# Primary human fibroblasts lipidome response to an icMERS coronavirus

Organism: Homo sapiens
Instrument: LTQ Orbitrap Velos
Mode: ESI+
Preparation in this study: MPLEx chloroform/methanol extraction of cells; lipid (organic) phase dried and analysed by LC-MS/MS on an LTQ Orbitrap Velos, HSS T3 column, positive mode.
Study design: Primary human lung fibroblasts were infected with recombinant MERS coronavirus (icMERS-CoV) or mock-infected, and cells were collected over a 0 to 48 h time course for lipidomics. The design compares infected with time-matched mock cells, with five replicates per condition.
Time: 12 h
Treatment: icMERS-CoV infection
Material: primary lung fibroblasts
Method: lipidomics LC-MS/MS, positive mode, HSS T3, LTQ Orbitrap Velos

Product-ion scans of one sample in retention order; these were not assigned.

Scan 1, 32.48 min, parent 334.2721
101.0425=14 / 131.1217=24 / 137.1680=11 / 138.0813=13 / 139.1033=12 / 151.1317=11 / 155.1334=14 / 164.1475=17 / 165.8638=21 / 176.1171=50 / 199.2200=25 / 220.1045=8 / 246.1887=19 / 272.2574=12 / 273.1658=51 / 274.3426=17 / 275.1829=15 / 278.2553=14 / 291.1799=9 / 292.1981=24 / 315.1218=14 / 316.3874=100

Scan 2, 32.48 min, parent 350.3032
320.2927=100 / 326.2785=2 / 332.9109=2 / 350.3065=75

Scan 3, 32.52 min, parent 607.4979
216.9503=3 / 323.2103=100 / 341.1629=11 / 413.3256=19 / 551.3337=13 / 589.3297=3

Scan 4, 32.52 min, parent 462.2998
91.9471=2 / 105.8470=3 / 111.0303=2 / 120.9817=8 / 137.0011=32 / 138.9928=9 / 162.0090=95 / 163.0043=32 / 178.0277=100 / 179.0355=56 / 197.1846=2 / 201.1724=3 / 359.0271=5 / 397.2776=2

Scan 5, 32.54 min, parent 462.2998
136.9814=14 / 138.0182=3 / 161.9581=37 / 178.0104=72 / 179.0524=13 / 181.1385=4 / 190.1866=2 / 289.3106=6 / 344.3960=2 / 345.4017=2 / 378.4201=4 / 385.4097=3 / 399.4919=3 / 402.3880=4 / 405.4213=10 / 410.1548=2 / 417.3615=3 / 443.5060=5 / 444.5333=26 / 445.2523=100 / 446.5005=5 / 453.0394=6

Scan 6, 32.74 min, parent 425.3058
211.1618=3 / 219.1687=4 / 225.2259=3 / 233.1923=4 / 239.2404=2 / 261.2768=3 / 267.2401=2 / 285.2218=5 / 295.1752=2 / 301.2770=4 / 313.2201=5 / 323.3446=6 / 339.2848=2 / 341.3211=27 / 365.4136=4 / 366.9767=3 / 369.2880=100 / 378.7135=2 / 382.3989=4 / 397.2555=3 / 407.3659=24 / 408.4556=12

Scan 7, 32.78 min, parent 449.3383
123.1311=8 / 151.1040=3 / 165.2157=4 / 218.9037=7 / 271.2932=4 / 291.2769=4 / 305.3035=7 / 364.2683=3 / 375.4055=8 / 376.3751=10 / 389.3898=13 / 391.4024=17 / 393.4441=10 / 403.2537=5 / 405.4467=3 / 407.2454=7 / 408.3022=4 / 413.4301=7 / 417.5033=3 / 423.1441=4 / 431.4614=100 / 433.2808=6

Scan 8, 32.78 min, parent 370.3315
95.0855=46 / 97.1011=71 / 99.0802=10 / 106.0864=8 / 109.1013=45 / 111.1170=35 / 113.0959=11 / 123.1171=30 / 125.1325=9 / 127.1120=14 / 137.1329=13 / 141.1278=5 / 149.0597=7 / 151.1489=7 / 179.1801=6 / 305.3208=10 / 323.3333=7 / 328.3205=6 / 334.3106=40 / 340.3582=41 / 352.3221=29 / 370.3356=100

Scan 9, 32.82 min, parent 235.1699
80.9124=5 / 113.1251=3 / 118.1243=100 / 123.1063=4 / 130.9696=4 / 151.0846=4 / 159.1107=3 / 163.1899=3 / 167.1855=4 / 179.1076=21 / 193.1140=29 / 217.2040=27 / 218.1925=8

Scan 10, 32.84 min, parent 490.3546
151.1222=3 / 329.3112=20 / 371.3357=4 / 372.1497=2 / 395.2553=2 / 402.4316=3 / 403.1781=3 / 405.2129=10 / 427.3783=4 / 430.1773=3 / 432.4309=10 / 455.3757=33 / 471.3786=2 / 472.5565=41 / 473.4376=100 / 474.4608=6 / 481.6937=2

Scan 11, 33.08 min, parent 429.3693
131.0113=9 / 177.1167=8 / 298.3231=8 / 311.3056=32 / 312.3682=18 / 317.3495=11 / 318.9193=69 / 331.1247=7 / 341.0526=83 / 342.0209=11 / 343.2968=11 / 359.0863=16 / 371.0545=27 / 372.0777=11 / 373.2657=13 / 379.3413=8 / 383.3282=21 / 384.2113=15 / 385.7296=8 / 402.0934=24 / 411.3764=100 / 412.3820=19

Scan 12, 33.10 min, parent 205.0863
120.8673=21 / 121.1005=22 / 135.1180=32 / 149.1333=33 / 162.9300=80 / 164.9211=84 / 187.9252=100

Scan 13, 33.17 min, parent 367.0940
95.0851=85 / 97.1008=71 / 107.0719=32 / 109.1016=57 / 111.1164=49 / 121.1026=32 / 123.1172=100 / 125.0162=30 / 140.1362=34 / 152.8980=30 / 174.9308=33 / 184.9077=36 / 225.1501=49 / 264.7146=31 / 349.2113=59 / 349.3450=41

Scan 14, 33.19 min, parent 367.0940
96.9933=7 / 109.0446=4 / 111.1246=8 / 123.0225=11 / 125.0762=9 / 164.9564=7 / 199.2289=4 / 251.2734=5 / 255.1728=5 / 269.2023=4 / 281.2556=5 / 282.9603=7 / 307.3471=8 / 309.0903=100 / 311.3502=7 / 321.4000=10 / 325.3324=5 / 337.3249=10 / 340.2149=27 / 348.2984=8 / 349.3535=91 / 350.0452=4

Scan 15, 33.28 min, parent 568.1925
185.0857=7 / 226.0858=7 / 297.2096=10 / 309.1879=9 / 313.3643=6 / 367.3471=8 / 371.1657=18 / 483.4042=12 / 505.4836=14 / 507.6953=20 / 508.5845=21 / 510.4114=13 / 511.6530=7 / 515.5720=10 / 519.2837=100 / 525.6771=7 / 533.5963=18 / 535.6440=7 / 549.6084=24 / 550.7292=43 / 551.5546=58 / 556.5970=12

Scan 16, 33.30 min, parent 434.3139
127.0248=6 / 143.0172=5 / 192.1700=6 / 193.2455=8 / 219.2612=12 / 223.1031=12 / 275.2832=6 / 286.2794=6 / 307.1776=7 / 321.1110=16 / 322.9789=15 / 324.0769=5 / 325.1085=12 / 344.1516=5 / 350.2055=7 / 354.6674=8 / 374.3440=27 / 376.3610=58 / 377.6865=6 / 389.8452=8 / 404.4510=8 / 417.3752=100

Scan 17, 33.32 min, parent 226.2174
59.0228=5 / 94.1306=16 / 114.0165=7 / 122.0624=12 / 140.0727=8 / 150.0882=7 / 153.2026=12 / 156.1093=10 / 165.1081=9 / 165.9743=66 / 167.0296=53 / 168.0848=9 / 169.0982=19 / 169.8751=13 / 173.0971=9 / 190.1334=6 / 193.0971=6 / 198.0140=12 / 199.1869=15 / 208.1942=100 / 209.1689=29

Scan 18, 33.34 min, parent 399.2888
128.9493=4 / 199.0179=17 / 225.1141=4 / 243.1947=2 / 255.2591=6 / 258.2751=2 / 279.2231=3 / 296.3441=3 / 299.1503=100 / 300.1359=3 / 311.2980=6 / 314.0986=2 / 339.3274=3 / 343.3137=6 / 353.3002=4 / 357.3114=2 / 363.3526=3 / 381.2487=27 / 382.4062=14

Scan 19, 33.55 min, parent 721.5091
184.0836=37 / 329.2162=28 / 417.4511=31 / 491.7429=46 / 543.1121=36 / 550.6320=51 / 578.6072=64 / 579.5450=30 / 606.7339=58 / 610.0489=37 / 633.0485=38 / 636.6362=53 / 661.5728=100 / 663.4199=43 / 668.4984=74 / 675.9586=42 / 677.2014=43 / 678.2623=29 / 679.9599=60 / 685.7070=41 / 703.0701=54 / 704.7343=37

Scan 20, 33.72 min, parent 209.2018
95.1026=5 / 138.0247=3 / 139.1708=7 / 149.1468=22 / 151.0937=15 / 163.1499=4 / 167.0837=11 / 168.0011=18 / 191.2206=100 / 192.1524=7

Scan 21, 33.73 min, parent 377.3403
109.1014=2 / 120.0055=2 / 123.1177=2 / 128.9539=4 / 130.9447=2 / 234.9200=2 / 281.8285=2 / 310.7296=2 / 359.3205=2 / 377.3401=100

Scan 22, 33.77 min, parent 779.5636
329.1113=14 / 454.2238=19 / 461.6506=14 / 493.4377=23 / 523.3154=15 / 533.6259=17 / 566.7128=14 / 604.7015=13 / 615.6906=14 / 661.3629=16 / 662.7148=21 / 694.2827=24 / 695.3098=17 / 697.1671=32 / 706.0675=21 / 716.7614=14 / 720.9222=19 / 721.8874=47 / 743.7932=23 / 761.9883=15 / 762.7410=100 / 766.3691=23

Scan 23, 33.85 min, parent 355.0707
103.0269=6 / 150.8096=10 / 169.1726=13 / 175.2066=14 / 208.1302=7 / 209.1696=12 / 224.8025=10 / 263.2359=9 / 267.0517=100 / 269.0839=8 / 270.1782=7 / 271.2073=8 / 284.9686=74 / 295.2824=17 / 296.3326=10 / 309.2882=6 / 319.3542=7 / 320.3946=10 / 327.3696=39 / 336.3978=9 / 337.3603=64 / 338.1812=9

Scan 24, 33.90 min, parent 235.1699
118.0369=100 / 123.0704=2 / 128.9385=5 / 151.1889=6 / 165.1626=4 / 165.8687=3 / 175.1073=10 / 179.0509=29 / 193.0732=2 / 207.1190=2 / 217.1684=31

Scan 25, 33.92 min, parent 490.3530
150.9938=2 / 256.3160=2 / 329.1457=10 / 360.3578=3 / 371.2585=3 / 378.4584=6 / 391.1703=3 / 403.3342=3 / 405.0229=5 / 430.1822=5 / 431.2701=2 / 445.4027=3 / 446.9692=3 / 448.6642=2 / 455.4389=13 / 472.5017=31 / 473.3311=100 / 474.7410=4 / 481.7742=9

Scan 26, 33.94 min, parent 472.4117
156.9719=10 / 169.1640=10 / 188.1521=11 / 203.9461=12 / 285.2457=8 / 292.2687=9 / 329.3125=24 / 387.1768=54 / 389.4254=10 / 398.7445=9 / 409.3834=30 / 415.2215=8 / 417.3018=47 / 427.2988=28 / 429.2538=12 / 434.1541=8 / 436.3239=10 / 437.4008=21 / 444.9253=15 / 453.3783=11 / 454.5263=62 / 455.4268=100

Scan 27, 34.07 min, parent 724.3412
255.0174=23 / 377.8087=24 / 380.3570=23 / 530.4773=24 / 577.6464=22 / 594.3454=28 / 599.5846=40 / 603.4968=48 / 608.3554=23 / 625.5505=100 / 626.5195=42 / 637.4225=36 / 639.2632=25 / 642.5679=30 / 661.5746=31 / 668.4246=26 / 678.4886=24 / 680.6784=27 / 688.4968=42 / 694.4375=23 / 706.5933=81 / 707.6595=94

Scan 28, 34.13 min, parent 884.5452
227.0630=28 / 255.1909=16 / 344.3677=15 / 508.4235=27 / 561.7283=16 / 567.5874=17 / 600.5031=21 / 603.4781=23 / 699.7916=16 / 784.9557=15 / 786.8699=15 / 797.6091=100 / 798.6217=24 / 799.4019=16 / 810.4913=20 / 824.4749=31 / 826.6614=16 / 838.6883=15 / 847.1146=22 / 849.7098=18 / 866.5749=85 / 867.5758=19

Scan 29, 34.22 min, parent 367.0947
83.0787=6 / 111.0552=8 / 123.1297=9 / 125.0427=5 / 137.0814=12 / 139.1625=6 / 157.1076=7 / 181.2104=5 / 191.2018=7 / 195.2284=5 / 213.1884=6 / 233.2870=4 / 241.1674=7 / 255.3026=5 / 296.3661=19 / 297.3495=6 / 307.0973=12 / 309.2318=98 / 311.2565=15 / 325.1943=8 / 340.0586=24 / 349.3509=100

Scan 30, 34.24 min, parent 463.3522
139.0702=4 / 159.1047=4 / 187.1735=3 / 193.1320=8 / 197.1151=3 / 207.2282=4 / 220.9658=3 / 327.1470=3 / 367.4278=3 / 376.4552=17 / 377.4088=4 / 378.1628=4 / 385.4342=4 / 389.3077=7 / 403.4425=16 / 404.3631=5 / 405.4792=7 / 419.0406=6 / 421.3558=8 / 444.8727=5 / 445.5167=100 / 446.2347=66

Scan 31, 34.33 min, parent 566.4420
273.7594=4 / 299.7672=5 / 310.2922=4 / 322.2694=4 / 369.4559=100 / 424.4116=5 / 433.7822=4 / 446.4197=4 / 478.1152=5 / 482.0959=12 / 488.6641=5 / 490.3488=5 / 506.8253=6 / 507.4574=4 / 509.2462=4 / 521.6615=7 / 530.3126=4 / 531.3849=19 / 536.5044=4 / 548.4276=50 / 549.4609=51 / 557.4705=20

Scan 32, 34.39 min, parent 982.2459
340.0769=21 / 580.3613=5 / 590.4126=2 / 608.2453=100 / 609.0086=3 / 626.2725=74 / 736.6163=3 / 739.9723=2 / 842.7236=2 / 845.5735=2 / 861.1904=3 / 897.6935=10 / 963.6692=2 / 964.7174=6 / 965.3254=9

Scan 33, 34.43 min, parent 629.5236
363.2750=2 / 364.2826=1 / 431.3375=18 / 461.3357=3 / 475.4006=8 / 487.4002=2 / 500.4078=1 / 517.3984=33 / 543.4625=8 / 556.4705=1 / 557.4788=1 / 614.5007=2 / 629.5238=100

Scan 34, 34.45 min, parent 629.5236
364.3559=4 / 431.4412=24 / 461.4443=6 / 475.5099=8 / 487.5322=8 / 517.4946=100 / 518.0972=3 / 543.5722=16 / 599.6994=2

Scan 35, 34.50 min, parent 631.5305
140.1074=8 / 363.2737=7 / 364.2783=11 / 365.2812=3 / 389.2886=3 / 431.3364=16 / 432.3404=36 / 433.3432=18 / 475.4002=19 / 476.4036=60 / 477.4063=21 / 488.4045=4 / 501.4111=5 / 502.4135=3 / 517.3966=5 / 518.4019=33 / 519.4045=22 / 544.4662=11 / 545.4692=7 / 557.4726=3 / 558.4811=7 / 631.5312=100

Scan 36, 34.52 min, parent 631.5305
364.3256=2 / 365.2643=3 / 431.3650=11 / 432.3644=26 / 433.3610=12 / 462.4148=5 / 463.3695=3 / 475.4793=5 / 476.4546=13 / 477.4762=6 / 488.4601=7 / 489.5656=5 / 501.5296=2 / 517.4692=18 / 518.4648=100 / 519.4633=76 / 543.5901=3 / 544.5231=15 / 545.4977=13 / 558.5625=3 / 613.5364=2 / 615.6561=2

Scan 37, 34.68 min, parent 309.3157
71.0815=4 / 81.0495=12 / 109.1416=16 / 111.0784=13 / 113.0959=6 / 123.1670=7 / 125.1030=7 / 137.1097=6 / 139.1144=4 / 151.1277=9 / 165.1875=5 / 183.1875=7 / 207.1661=6 / 225.1635=12 / 235.0756=5 / 239.2807=6 / 249.0515=22 / 267.1235=12 / 273.2588=13 / 281.2070=5 / 282.3416=6 / 291.2263=100

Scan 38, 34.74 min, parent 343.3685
95.0888=5 / 97.1061=18 / 113.1004=9 / 123.0684=5 / 191.1964=6 / 197.1662=41 / 205.2206=8 / 220.9286=6 / 240.2798=71 / 243.1399=71 / 249.1809=11 / 255.2083=41 / 260.1477=9 / 260.9354=14 / 267.9469=24 / 269.3131=5 / 287.1812=6 / 297.9256=42 / 313.0870=23 / 323.7744=8 / 325.2588=100 / 326.3465=19

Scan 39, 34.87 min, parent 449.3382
109.1393=4 / 123.1151=4 / 143.1311=3 / 151.1678=4 / 233.2232=3 / 255.3064=4 / 263.1117=3 / 347.3488=3 / 364.0947=12 / 369.3609=4 / 376.3652=6 / 389.4645=29 / 391.3296=13 / 393.4595=7 / 403.2022=4 / 404.1627=3 / 430.3165=3 / 431.4962=100 / 432.4957=19 / 433.2972=8 / 440.3277=8 / 441.4979=5

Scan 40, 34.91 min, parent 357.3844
151.0828=26 / 167.1851=23 / 172.1826=37 / 197.1215=17 / 203.1980=18 / 212.2211=20 / 231.2626=87 / 233.1500=22 / 245.0937=16 / 247.2414=30 / 257.2733=23 / 259.2328=14 / 263.0520=47 / 269.1442=17 / 273.1960=25 / 284.1971=21 / 297.1850=22 / 299.0261=17 / 300.9646=13 / 315.2466=66 / 327.6960=24 / 348.8257=100

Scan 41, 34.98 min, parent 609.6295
281.1607=4 / 312.3844=100 / 355.1518=29 / 479.2967=3 / 533.4930=2 / 549.6804=3 / 551.2189=6 / 553.4563=5 / 573.6353=3 / 577.3077=3 / 584.2519=3 / 591.4890=11 / 592.5549=9

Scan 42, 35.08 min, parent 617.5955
137.1396=7 / 196.1035=7 / 216.1078=7 / 320.3341=100 / 358.2085=7 / 381.4251=6 / 515.6075=6 / 545.2281=17 / 546.7492=7 / 557.4307=8 / 559.5720=14 / 571.7141=9 / 573.6158=7 / 574.6396=9 / 575.8923=11 / 586.8693=13 / 598.4513=6 / 599.5860=56 / 600.6009=43 / 601.5264=6 / 608.6678=14 / 609.5110=16

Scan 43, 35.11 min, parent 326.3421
97.0287=9 / 127.0043=5 / 136.0959=6 / 137.1655=6 / 174.9270=15 / 193.1330=5 / 208.2424=5 / 240.2777=12 / 241.0026=7 / 251.0392=100 / 264.8308=10 / 266.1091=14 / 267.1362=10 / 268.1992=5 / 269.1945=22 / 282.2407=5 / 283.1782=9 / 286.8647=6 / 291.2631=5 / 309.2874=33 / 310.3243=7 / 311.0427=5

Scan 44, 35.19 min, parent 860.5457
208.0717=9 / 309.0801=4 / 456.3179=7 / 463.3503=4 / 503.7665=8 / 527.3001=5 / 535.4695=5 / 591.5142=5 / 604.6072=12 / 662.7285=7 / 675.7607=100 / 680.0778=5 / 698.9116=6 / 762.8359=5 / 764.5986=5 / 773.5567=29 / 775.2421=5 / 792.7604=4 / 798.1930=4 / 801.9034=8 / 842.7742=35 / 843.8010=34

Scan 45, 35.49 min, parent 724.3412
397.9422=9 / 438.4385=10 / 508.9086=9 / 531.6828=11 / 596.5427=10 / 603.7396=20 / 625.9474=38 / 626.8054=40 / 636.5192=17 / 637.6285=14 / 639.0648=28 / 640.1679=12 / 647.7789=15 / 660.0432=18 / 663.3958=10 / 664.3959=13 / 665.5632=21 / 666.5431=19 / 689.5761=43 / 705.5580=22 / 706.7943=26 / 707.7120=100

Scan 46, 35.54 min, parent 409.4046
95.0225=4 / 109.0817=7 / 111.0364=5 / 123.1075=8 / 125.0494=4 / 127.0639=5 / 137.0680=5 / 151.1144=6 / 179.1495=5 / 249.2880=4 / 265.2610=4 / 277.3221=4 / 297.1325=4 / 321.1334=4 / 343.4132=4 / 349.3584=10 / 353.3310=12 / 363.8007=5 / 365.6939=4 / 373.2299=13 / 391.3541=100 / 392.3931=8

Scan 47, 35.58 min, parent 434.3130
168.1387=9 / 233.1202=12 / 235.2216=20 / 275.2359=10 / 311.3051=41 / 320.8821=16 / 322.8293=59 / 324.0760=13 / 325.0144=10 / 336.3812=13 / 349.2932=11 / 350.3048=10 / 356.8154=8 / 373.2739=12 / 374.3901=20 / 375.7275=14 / 377.4592=21 / 391.4095=11 / 398.8557=31 / 399.4656=8 / 416.3664=100 / 417.3812=86

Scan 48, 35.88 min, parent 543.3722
272.2842=6 / 313.3171=7 / 393.9207=28 / 405.2179=7 / 408.6829=22 / 411.3416=8 / 445.1201=8 / 453.3525=6 / 458.5601=11 / 459.2816=18 / 469.5393=6 / 475.7355=7 / 483.2882=16 / 485.5372=19 / 487.4235=11 / 496.3697=19 / 498.4582=9 / 501.4213=9 / 507.6530=15 / 508.3822=33 / 525.4873=59 / 526.5009=100

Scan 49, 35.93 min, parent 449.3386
86.0240=4 / 163.1954=6 / 191.0922=4 / 265.1555=5 / 286.8499=5 / 293.3324=4 / 333.3637=5 / 347.6947=4 / 375.3086=7 / 376.4015=5 / 379.3474=5 / 389.4357=35 / 391.3054=18 / 393.2932=10 / 402.7468=6 / 407.4658=11 / 413.4155=7 / 417.9515=5 / 431.4693=100 / 432.3261=12 / 433.1496=7 / 441.2750=10

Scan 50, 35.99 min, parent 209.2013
112.0904=10 / 129.0118=5 / 133.0616=4 / 151.1887=12 / 163.0879=18 / 167.0872=26 / 168.0683=33 / 181.0112=6 / 191.2080=100

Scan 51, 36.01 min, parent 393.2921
109.0870=10 / 113.0560=20 / 114.0697=10 / 123.0158=9 / 128.9038=7 / 149.0000=16 / 150.0130=21 / 151.0352=24 / 239.2050=6 / 263.1996=15 / 277.2764=25 / 279.1592=9 / 280.1723=24 / 281.1454=31 / 309.2812=13 / 333.2059=9 / 337.3465=8 / 347.2876=7 / 357.2265=21 / 375.3657=94 / 376.2736=100 / 393.2908=8

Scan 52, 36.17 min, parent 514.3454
218.9991=1 / 252.1169=2 / 288.3153=1 / 294.3391=1 / 308.7888=1 / 402.2199=17 / 458.2824=44 / 514.3452=100

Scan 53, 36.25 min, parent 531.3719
123.0501=5 / 237.2334=8 / 247.1263=5 / 269.3204=5 / 335.3929=6 / 371.4442=7 / 376.9623=6 / 399.4434=11 / 433.2558=7 / 442.3677=6 / 446.2362=5 / 450.3474=8 / 457.4395=10 / 469.5527=10 / 471.4692=30 / 473.3961=31 / 475.3869=14 / 512.5138=17 / 513.5598=100 / 514.6191=14 / 516.2431=7 / 520.5100=9

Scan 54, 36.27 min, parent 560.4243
243.2761=13 / 266.2520=7 / 402.4218=11 / 413.4174=12 / 442.3510=17 / 462.5287=7 / 473.5001=33 / 475.3677=19 / 498.3264=16 / 499.3333=9 / 500.4342=19 / 501.4525=33 / 502.5891=22 / 504.3722=20 / 514.3403=8 / 515.4179=27 / 516.6108=10 / 525.5367=31 / 531.6884=11 / 542.6663=60 / 543.5195=100 / 551.1338=8

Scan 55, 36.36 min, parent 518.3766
361.1935=65 / 417.2562=100 / 473.3185=47

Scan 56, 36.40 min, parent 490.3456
134.1647=11 / 259.2368=8 / 324.3982=10 / 339.3692=7 / 356.3922=11 / 369.2288=18 / 377.1050=10 / 402.9537=14 / 404.1689=12 / 417.3774=13 / 430.2225=26 / 432.3458=16 / 433.2210=8 / 446.4760=24 / 448.6643=19 / 453.9496=8 / 455.5144=13 / 458.6916=9 / 462.6514=10 / 471.8972=14 / 473.4706=100 / 481.3715=23

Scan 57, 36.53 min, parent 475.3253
306.1336=7 / 307.1370=6 / 361.1924=13 / 362.1966=66 / 363.1994=100 / 418.2587=14 / 419.2623=50 / 475.3240=8

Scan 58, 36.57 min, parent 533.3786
295.3634=9 / 313.2086=4 / 339.6743=7 / 370.3165=5 / 371.3031=5 / 414.2882=5 / 417.3470=10 / 423.4203=3 / 435.2704=6 / 449.3242=4 / 457.4897=4 / 471.3103=4 / 473.4576=100 / 474.3388=64 / 475.3987=14 / 477.3279=4 / 487.6768=4 / 501.5611=4 / 505.8667=11 / 515.5081=35 / 516.4830=15 / 525.0339=29

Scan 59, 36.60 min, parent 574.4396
250.1966=13 / 263.9757=22 / 330.1566=12 / 396.4410=14 / 411.4660=15 / 473.4476=46 / 474.4843=12 / 475.5369=27 / 489.4160=29 / 514.7872=27 / 515.7731=13 / 516.5825=62 / 518.8315=20 / 525.8978=16 / 528.5134=10 / 529.3958=11 / 530.1703=21 / 538.8445=11 / 546.4924=11 / 556.6069=100 / 557.4271=61 / 562.1564=13

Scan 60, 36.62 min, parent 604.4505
132.0726=100 / 240.9209=3 / 285.3065=4 / 331.3126=3 / 441.3415=3 / 464.4727=7 / 472.7243=4 / 473.5073=14 / 492.3955=3 / 519.2590=5 / 520.0624=6 / 525.3439=3 / 535.0572=6 / 546.7015=3 / 559.4112=3 / 560.5403=3 / 568.4253=3 / 577.9717=4 / 586.5139=25 / 587.5990=12 / 595.3797=3 / 596.0950=5

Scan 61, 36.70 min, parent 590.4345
303.2230=4 / 394.3155=19 / 395.3678=35 / 396.2892=10 / 427.0275=5 / 428.3860=6 / 447.3665=4 / 484.2371=5 / 490.6966=12 / 505.0882=16 / 505.9924=12 / 516.5428=6 / 518.6866=4 / 527.5348=13 / 530.8194=6 / 532.5238=19 / 547.4669=6 / 566.3063=5 / 572.6363=41 / 573.5263=100 / 582.0201=13 / 582.9693=4

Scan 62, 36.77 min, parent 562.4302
284.9805=6 / 317.2033=7 / 329.1216=37 / 347.2890=9 / 407.1226=31 / 459.5285=7 / 467.1599=100 / 474.4994=12 / 475.5710=8 / 502.3433=19 / 504.4025=9 / 505.4261=15 / 506.5605=12 / 516.3845=12 / 521.5383=8 / 527.7096=12 / 532.6611=9 / 543.6493=13 / 544.6345=56 / 545.4219=49 / 551.1654=9 / 554.0258=7

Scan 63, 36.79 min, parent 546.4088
191.1338=3 / 272.0999=3 / 399.4737=9 / 403.3566=6 / 427.3773=3 / 461.3945=4 / 462.2462=4 / 471.4539=3 / 472.8228=9 / 473.4790=35 / 482.4651=3 / 483.4719=3 / 486.4168=9 / 487.3864=8 / 490.7837=3 / 500.6529=3 / 505.3014=3 / 511.4829=9 / 527.6204=10 / 528.4888=36 / 529.4218=100 / 537.3930=4
